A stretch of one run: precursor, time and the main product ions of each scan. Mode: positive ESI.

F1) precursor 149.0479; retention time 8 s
|M/Z|I(rel)|
|---:|---:|
|84.9358|40|
|105.0273|100|
|128.9797|32|
|130.9657|34|

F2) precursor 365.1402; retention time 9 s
|M/Z|I(rel)|
|---:|---:|
|130.9864|3|
|220.9908|3|
|308.2149|5|
|330.8939|3|
|365.1371|100|

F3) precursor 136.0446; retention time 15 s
|M/Z|I(rel)|
|---:|---:|
|136.0435|100|
|136.0715|4|

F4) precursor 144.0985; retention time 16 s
|M/Z|I(rel)|
|---:|---:|
|84.9525|3|
|98.0907|6|
|101.0711|1|
|120.0405|1|
|128.0300|1|
|144.0983|100|

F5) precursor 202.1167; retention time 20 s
|M/Z|I(rel)|
|---:|---:|
|85.0224|2|
|88.0704|7|
|113.0751|3|
|114.0507|4|
|115.0524|2|
|130.0514|2|
|132.0632|3|
|140.1102|2|
|145.0463|3|
|154.9411|3|
|156.1052|2|
|158.1276|9|
|158.9598|1|
|167.0207|3|
|169.9402|2|
|172.9460|2|
|174.1255|4|
|178.9755|3|
|178.9951|3|
|183.9768|3|
|191.9658|2|
|202.1165|100|

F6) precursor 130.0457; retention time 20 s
|M/Z|I(rel)|
|---:|---:|
|84.0381|85|
|84.9507|12|
|85.0361|6|
|88.9452|14|
|102.0458|7|
|111.0094|5|
|130.0453|100|

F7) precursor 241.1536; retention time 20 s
|M/Z|I(rel)|
|---:|---:|
|120.0062|2|
|126.0533|3|
|128.1029|2|
|148.1110|2|
|154.9327|2|
|159.9760|2|
|160.9228|2|
|165.0596|3|
|168.0837|10|
|172.9533|3|
|177.9592|2|
|179.0788|5|
|181.1215|2|
|196.0112|3|
|196.0781|6|
|210.9731|2|
|211.9440|3|
|218.9571|3|
|226.0502|2|
|241.1533|100|

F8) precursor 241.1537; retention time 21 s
|M/Z|I(rel)|
|---:|---:|
|84.0760|2|
|110.0756|5|
|115.0356|2|
|128.1079|3|
|144.0980|3|
|153.9717|3|
|163.0571|3|
|164.0462|5|
|165.0395|2|
|165.0633|2|
|166.0704|2|
|182.0762|3|
|186.9841|3|
|196.0498|4|
|196.0798|16|
|199.9169|3|
|205.0642|3|
|213.9779|2|
|222.0902|3|
|241.1546|100|

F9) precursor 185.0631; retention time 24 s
|M/Z|I(rel)|
|---:|---:|
|100.0435|4|
|105.9323|3|
|117.9774|4|
|118.9141|3|
|126.0273|5|
|128.0701|5|
|129.0730|4|
|136.9943|4|
|140.0436|13|
|149.9940|7|
|157.0702|73|
|158.9912|5|
|161.9665|8|
|167.0509|17|
|170.0533|4|
|174.0003|5|
|179.9762|4|
|185.0641|100|

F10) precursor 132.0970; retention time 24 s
|M/Z|I(rel)|
|---:|---:|
|86.0903|100|
|87.0930|15|
|132.0984|44|

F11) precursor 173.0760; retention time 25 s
|M/Z|I(rel)|
|---:|---:|
|84.9533|15|
|132.0055|11|
|138.0811|5|
|148.1014|7|
|150.0085|5|
|154.9357|10|
|160.0159|9|
|163.0209|6|
|173.0774|100|

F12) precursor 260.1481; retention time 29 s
|M/Z|I(rel)|
|---:|---:|
|127.0442|5|
|146.0219|8|
|155.0780|6|
|169.9034|8|
|182.9678|5|
|201.0809|8|
|203.0844|9|
|213.9677|16|
|236.9819|7|
|260.1449|100|

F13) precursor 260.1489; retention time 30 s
|M/Z|I(rel)|
|---:|---:|
|94.0718|68|
|136.0736|44|
|145.0451|59|
|177.0013|49|
|185.0766|100|
|200.9361|61|
|216.9112|39|

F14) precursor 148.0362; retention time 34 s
|M/Z|I(rel)|
|---:|---:|
|87.0015|16|
|105.0306|100|
|112.0077|20|
|121.9657|17|
|129.9847|24|
|134.0149|25|
|148.0330|72|

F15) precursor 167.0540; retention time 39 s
|M/Z|I(rel)|
|---:|---:|
|110.0301|6|
|120.0759|53|
|121.0806|5|
|125.9816|2|
|149.0547|2|
|167.0543|100|

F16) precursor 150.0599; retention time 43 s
|M/Z|I(rel)|
|---:|---:|
|80.9863|36|
|98.9975|58|
|105.0262|27|
|146.0487|48|
|147.8473|27|
|150.0629|100|

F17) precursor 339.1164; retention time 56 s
|M/Z|I(rel)|
|---:|---:|
|337.1050|100|

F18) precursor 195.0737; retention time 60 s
|M/Z|I(rel)|
|---:|---:|
|89.0504|4|
|98.9878|6|
|120.0406|100|
|121.0240|37|
|121.0416|8|
|153.9625|8|
|154.9412|6|
|170.9782|5|
|191.0335|5|

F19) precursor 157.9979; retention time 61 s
|M/Z|I(rel)|
|---:|---:|
|78.9890|9|
|81.0621|9|
|88.9492|7|
|97.0054|10|
|97.0596|17|
|106.9877|100|
|112.0275|8|
|116.9727|21|
|120.0051|9|
|123.9622|6|
|124.9993|61|
|128.9434|27|
|128.9652|12|
|131.9693|7|
|133.9746|7|
|134.9702|8|
|136.9414|11|
|138.9964|8|
|139.0722|13|
|140.0017|8|
|141.9559|32|
|142.9814|7|
|143.9776|11|
|146.9562|8|
|152.9638|7|
|153.9533|13|
|156.0266|9|
|157.9946|21|

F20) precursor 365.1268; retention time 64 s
|M/Z|I(rel)|
|---:|---:|
|243.1006|68|
|276.8292|100|
|299.9131|68|
|306.8460|61|
|334.0976|71|
|338.8706|61|
|346.9579|55|

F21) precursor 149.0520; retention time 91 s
|M/Z|I(rel)|
|---:|---:|
|84.9460|18|
|105.0292|100|
|122.0127|25|
|129.9551|18|
|137.9965|17|

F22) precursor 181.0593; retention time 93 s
|M/Z|I(rel)|
|---:|---:|
|84.9524|8|
|112.9234|5|
|124.0422|14|
|135.0511|76|
|139.9585|8|
|139.9717|9|
|141.9627|13|
|154.9444|8|
|156.9699|11|
|157.9739|6|
|158.0130|8|
|159.9669|14|
|162.0365|6|
|163.0446|19|
|181.0572|100|

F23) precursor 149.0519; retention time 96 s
|M/Z|I(rel)|
|---:|---:|
|102.9694|5|
|105.0269|15|
|125.0514|17|
|149.0548|100|

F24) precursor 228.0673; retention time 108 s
|M/Z|I(rel)|
|---:|---:|
|150.0508|18|
|163.9398|6|
|180.9494|6|
|181.0637|6|
|198.0750|4|
|201.9832|9|
|203.9407|7|
|204.9614|13|
|224.9489|9|
|226.0052|10|
|228.0672|100|

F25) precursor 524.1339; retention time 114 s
|M/Z|I(rel)|
|---:|---:|
|136.0711|9|
|152.0676|11|
|152.1044|5|
|165.0140|6|
|167.0918|23|
|180.0115|6|
|182.0756|5|
|184.0973|17|
|185.0967|7|
|186.1013|6|
|187.0975|5|
|196.0367|12|
|214.0526|100|
|215.0550|24|
|216.0574|5|
|283.1532|4|
|311.0883|14|
|312.8285|4|
|330.0579|5|
|351.0376|7|
|405.9460|4|
|442.7643|5|
|497.7821|5|
|524.1378|40|

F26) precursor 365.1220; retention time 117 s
|M/Z|I(rel)|
|---:|---:|
|89.0534|72|
|164.9238|54|
|221.9106|70|
|243.0983|100|
|261.9984|74|
|298.8607|52|
|334.0789|46|
|363.2552|37|

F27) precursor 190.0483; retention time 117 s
|M/Z|I(rel)|
|---:|---:|
|142.9386|5|
|144.0461|7|
|147.9530|7|
|148.9363|5|
|149.0056|6|
|162.0551|18|
|163.9880|8|
|166.0064|8|
|173.0774|5|
|190.0467|100|

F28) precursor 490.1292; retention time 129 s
|M/Z|I(rel)|
|---:|---:|
|204.8545|6|
|222.0566|4|
|230.1162|5|
|238.0996|6|
|255.1111|6|
|266.0837|6|
|314.0954|83|
|315.1003|12|
|316.0959|4|
|342.0400|5|
|359.9329|5|
|364.9679|7|
|368.9403|4|
|372.9351|6|
|386.3580|4|
|392.1217|6|
|394.9653|4|
|413.9839|5|
|441.1777|9|
|447.9105|6|
|474.8364|8|
|488.0316|6|
|490.1292|100|

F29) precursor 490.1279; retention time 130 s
|M/Z|I(rel)|
|---:|---:|
|159.0271|4|
|173.0690|4|
|200.0379|4|
|256.1248|4|
|280.1090|5|
|302.0179|4|
|314.0936|88|
|315.0931|9|
|364.1102|4|
|369.0003|4|
|371.0190|4|
|402.0797|4|
|432.8839|4|
|456.1815|6|
|487.5887|5|
|488.5486|4|
|490.1305|100|

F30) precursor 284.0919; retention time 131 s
|M/Z|I(rel)|
|---:|---:|
|91.0197|16|
|91.0475|100|
|102.0526|29|
|123.0471|26|
|124.0009|13|
|130.0457|56|
|147.0729|61|
|151.0004|13|
|159.0334|13|
|160.0252|17|
|166.0485|48|
|169.0556|22|
|185.0276|21|
|203.0287|33|
|219.0448|16|
|221.0400|18|
|225.0723|67|
|226.0682|29|
|242.0805|13|
|248.0550|12|
|259.0742|69|
|260.0898|22|
|270.0755|45|
|275.0669|13|
|276.0836|21|
|277.0869|91|
|278.0843|15|
|284.0902|45|

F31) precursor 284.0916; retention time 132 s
|M/Z|I(rel)|
|---:|---:|
|91.0498|44|
|101.0708|10|
|147.0717|20|
|169.0525|10|
|192.0242|8|
|197.9532|8|
|202.0668|9|
|203.0309|27|
|206.0494|12|
|207.0420|10|
|218.0428|15|
|221.0443|18|
|224.0549|21|
|225.0679|52|
|226.0599|10|
|230.0506|13|
|236.0544|8|
|238.9122|7|
|243.0165|8|
|259.0794|79|
|260.0632|9|
|262.0890|9|
|267.1386|9|
|270.0725|10|
|277.0865|100|
|278.1260|9|
|279.0914|9|
|284.0912|33|

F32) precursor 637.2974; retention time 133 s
|M/Z|I(rel)|
|---:|---:|
|217.0468|4|
|258.1815|21|
|259.1841|9|
|287.1031|4|
|314.9796|5|
|323.9930|7|
|332.1119|6|
|372.0740|4|
|390.8292|4|
|408.0093|4|
|414.9197|4|
|434.0634|4|
|434.2143|13|
|442.1801|4|
|444.0479|7|
|457.9947|4|
|463.0993|5|
|463.3018|4|
|506.5253|5|
|514.8229|6|
|549.4135|4|
|550.8572|5|
|568.0528|5|
|580.0092|5|
|598.9019|5|
|602.0222|6|
|623.0497|4|
|637.3019|100|

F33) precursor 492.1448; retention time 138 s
|M/Z|I(rel)|
|---:|---:|
|135.0481|3|
|182.0564|4|
|184.9402|3|
|243.9356|2|
|283.1268|2|
|284.1308|2|
|302.0535|3|
|314.0881|7|
|316.1098|53|
|317.1161|12|
|343.9245|3|
|405.9041|3|
|469.0429|3|
|490.1327|12|
|492.1455|100|

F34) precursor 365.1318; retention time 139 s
|M/Z|I(rel)|
|---:|---:|
|104.0153|5|
|123.0616|4|
|148.0728|4|
|195.1145|4|
|207.0978|5|
|209.0051|6|
|215.0877|6|
|220.9411|4|
|227.9399|5|
|235.0103|6|
|266.1223|5|
|281.0120|5|
|302.1227|5|
|308.8977|3|
|322.9272|4|
|345.1146|4|
|346.8777|4|
|363.1569|11|
|365.1367|100|

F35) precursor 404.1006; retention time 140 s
|M/Z|I(rel)|
|---:|---:|
|96.0621|4|
|115.9624|5|
|139.0345|4|
|150.0584|4|
|151.0065|5|
|157.0414|3|
|168.0642|6|
|177.1246|4|
|203.0903|3|
|225.0243|3|
|227.1322|4|
|228.0678|39|
|229.0703|11|
|230.0570|4|
|251.0842|5|
|273.0435|5|
|278.9549|5|
|297.0490|4|
|301.0967|3|
|316.9625|4|
|333.3798|3|
|343.2239|4|
|357.4388|5|
|375.1022|4|
|375.8765|3|
|386.1803|3|
|402.0833|4|
|404.1004|100|

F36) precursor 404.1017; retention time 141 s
|M/Z|I(rel)|
|---:|---:|
|125.9829|3|
|180.0658|5|
|181.0459|2|
|198.0855|3|
|205.0782|2|
|218.9314|3|
|227.0203|2|
|228.0269|2|
|228.0660|35|
|229.0764|6|
|244.1557|2|
|254.1488|3|
|282.9074|2|
|283.1030|2|
|290.8551|2|
|297.0461|2|
|298.1055|3|
|306.8659|3|
|326.8781|2|
|342.9984|2|
|344.9962|2|
|348.0884|2|
|358.0516|2|
|364.8141|2|
|372.0613|3|
|374.9607|2|
|398.8458|3|
|404.1005|100|

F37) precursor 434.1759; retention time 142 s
|M/Z|I(rel)|
|---:|---:|
|157.0636|17|
|188.9150|9|
|190.0833|10|
|199.0626|15|
|199.1072|100|
|200.0434|8|
|203.0571|13|
|255.8960|7|
|258.1453|67|
|259.1427|23|
|260.1590|16|
|280.1730|13|
|300.9157|7|
|304.9655|12|
|315.1040|14|
|348.0824|9|
|358.0474|9|
|362.9760|10|
|365.1407|12|
|367.4496|14|
|374.0542|7|
|374.2430|9|
|390.9161|8|
|395.1600|8|
|417.1740|7|
|431.2568|12|

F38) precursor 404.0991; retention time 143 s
|M/Z|I(rel)|
|---:|---:|
|85.0939|4|
|128.9851|3|
|146.0571|4|
|157.0489|4|
|163.0719|11|
|173.0793|2|
|180.0662|2|
|181.0611|5|
|182.0773|2|
|185.0366|4|
|195.0465|3|
|205.0065|2|
|213.0653|3|
|214.0540|3|
|228.0692|52|
|229.0759|6|
|230.0659|6|
|230.8702|2|
|247.1137|3|
|279.0070|3|
|298.0727|3|
|300.9099|3|
|306.1490|2|
|311.9366|4|
|358.9616|2|
|369.4377|2|
|389.1158|5|
|404.1017|100|

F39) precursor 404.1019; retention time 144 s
|M/Z|I(rel)|
|---:|---:|
|103.0331|7|
|141.0156|7|
|149.0584|6|
|157.0147|8|
|163.1149|4|
|181.0731|5|
|185.0753|9|
|191.0889|7|
|197.9144|5|
|198.0693|8|
|208.0686|7|
|228.0674|39|
|229.0746|8|
|230.0672|7|
|233.1582|5|
|241.0024|5|
|243.0844|5|
|283.0385|8|
|290.8980|6|
|308.8658|7|
|317.0819|6|
|338.1194|8|
|356.9864|6|
|362.0595|7|
|374.0496|7|
|402.2298|7|
|404.1012|100|

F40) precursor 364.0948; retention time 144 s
|M/Z|I(rel)|
|---:|---:|
|141.0820|9|
|151.0933|13|
|153.0971|13|
|182.0794|7|
|184.1001|12|
|223.0116|9|
|226.8972|11|
|230.0463|6|
|245.9572|7|
|269.1151|6|
|276.9544|6|
|286.9803|10|
|290.0799|6|
|294.8790|8|
|301.1341|9|
|305.1016|7|
|309.9608|7|
|319.9774|8|
|321.1078|7|
|346.0869|5|
|358.2865|6|
|362.0975|6|
|362.2280|6|
|364.0971|100|

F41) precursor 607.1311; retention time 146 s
|M/Z|I(rel)|
|---:|---:|
|180.0283|4|
|198.8912|5|
|216.9996|5|
|271.0303|6|
|337.0648|5|
|337.1052|100|
|338.1087|19|
|339.1128|17|
|364.9612|5|
|437.9704|8|
|442.4089|6|
|444.9839|5|
|446.9413|4|
|448.9749|6|
|480.9118|6|
|484.9716|6|
|485.0853|5|
|496.5555|4|
|510.9086|7|
|564.0336|6|
|587.0212|5|
|589.2383|4|

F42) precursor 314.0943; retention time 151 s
|M/Z|I(rel)|
|---:|---:|
|149.0561|100|
|150.0645|9|

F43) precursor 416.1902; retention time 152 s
|M/Z|I(rel)|
|---:|---:|
|134.0400|9|
|168.0434|5|
|223.0964|8|
|240.1552|100|
|241.1151|5|
|241.1645|21|
|242.9882|8|
|247.0687|8|
|260.9261|6|
|261.1950|9|
|286.9848|6|
|299.0161|9|
|313.0673|6|
|333.3976|6|
|376.8251|8|
|385.8480|7|
|389.2608|7|
|399.1505|6|

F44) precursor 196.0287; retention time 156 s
|M/Z|I(rel)|
|---:|---:|
|89.0527|7|
|91.0507|3|
|99.0137|5|
|133.0326|3|
|134.9960|4|
|136.9269|3|
|148.0583|15|
|163.0179|5|
|163.0499|12|
|163.8015|2|
|164.0534|11|
|165.0542|2|
|167.0384|5|
|172.9752|3|
|173.0054|3|
|178.0174|6|
|181.0074|5|
|185.0815|4|
|196.0303|100|

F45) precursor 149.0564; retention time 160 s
|M/Z|I(rel)|
|---:|---:|
|118.9473|8|
|121.0242|5|
|130.9970|5|
|134.1090|7|
|134.9401|5|
|149.0558|100|

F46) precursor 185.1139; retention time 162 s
|M/Z|I(rel)|
|---:|---:|
|125.0896|6|
|128.9438|8|
|134.9613|11|
|142.9800|9|
|143.0527|8|
|144.9849|8|
|145.1009|15|
|151.9884|9|
|161.9464|7|
|164.9983|8|
|175.0248|9|
|180.9860|12|
|181.0115|12|
|181.9528|24|
|185.1131|100|

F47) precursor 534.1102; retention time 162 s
|M/Z|I(rel)|
|---:|---:|
|203.0754|5|
|241.0261|5|
|273.0548|7|
|291.0546|6|
|296.0304|6|
|311.0514|5|
|312.0698|5|
|313.0535|12|
|337.0992|5|
|340.0659|35|
|341.0705|11|
|342.0658|8|
|343.0431|11|
|358.0872|17|
|358.9275|5|
|360.0982|8|
|365.1536|6|
|369.0705|4|
|372.9124|5|
|414.8925|5|
|442.9697|5|
|475.8797|5|
|487.5606|5|
|488.0465|5|
|491.5820|6|
|491.9162|5|
|505.0308|5|
|534.1093|100|

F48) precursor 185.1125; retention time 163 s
|M/Z|I(rel)|
|---:|---:|
|98.9813|7|
|118.9350|8|
|121.1017|8|
|127.1059|9|
|160.9920|11|
|162.0089|11|
|163.1110|26|
|167.1179|8|
|179.0049|8|
|182.0648|9|
|185.1115|100|

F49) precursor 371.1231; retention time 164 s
|M/Z|I(rel)|
|---:|---:|
|117.9925|5|
|139.0364|7|
|188.0715|6|
|190.0829|73|
|191.0870|15|
|195.1357|6|
|199.1418|6|
|204.0276|24|
|211.0923|5|
|213.1604|5|
|220.0360|39|
|221.0311|37|
|222.0412|6|
|230.9703|5|
|233.9863|6|
|239.0878|9|
|268.9704|9|
|270.9239|6|
|277.9979|12|
|313.0778|4|
|314.1420|4|
|316.9912|5|
|337.9684|10|
|339.0192|8|
|347.9977|6|
|348.9512|8|
|360.0160|7|
|371.1227|100|

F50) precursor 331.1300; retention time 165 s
|M/Z|I(rel)|
|---:|---:|
|84.9519|1|
|85.0226|1|
|149.0561|12|
|149.0846|1|
|168.1005|1|
|169.1044|1|
|180.0549|1|
|188.1135|1|
|203.9996|1|
|255.1338|1|
|258.1270|3|
|262.9201|1|
|272.1480|4|
|273.1391|2|
|280.9496|1|
|282.1197|2|
|283.0211|1|
|283.1216|5|
|285.0977|1|
|297.1505|2|
|298.1475|4|
|299.0757|1|
|299.1475|1|
|301.0838|1|
|310.0262|1|
|315.0956|1|
|316.1046|4|
|331.1299|100|

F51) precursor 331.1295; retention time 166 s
|M/Z|I(rel)|
|---:|---:|
|84.9523|1|
|131.0651|1|
|149.0570|13|
|150.0862|3|
|168.0990|1|
|213.1005|1|
|219.0693|1|
|233.1566|1|
|240.1130|1|
|242.1384|1|
|248.1454|1|
|258.1333|3|
|260.0579|1|
|269.1978|1|
|272.1501|2|
|273.0033|1|
|273.0995|1|
|273.1494|2|
|283.1266|2|
|297.1500|2|
|298.1547|2|
|301.0728|1|
|302.1188|1|
|315.0873|1|
|316.1062|3|
|317.1047|1|
|318.0247|1|
|331.1292|100|

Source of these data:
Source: Homo sapiens
Instrument: maXis
Material: urine
Clinical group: healthy
Data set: DrugMetabolism
Accession: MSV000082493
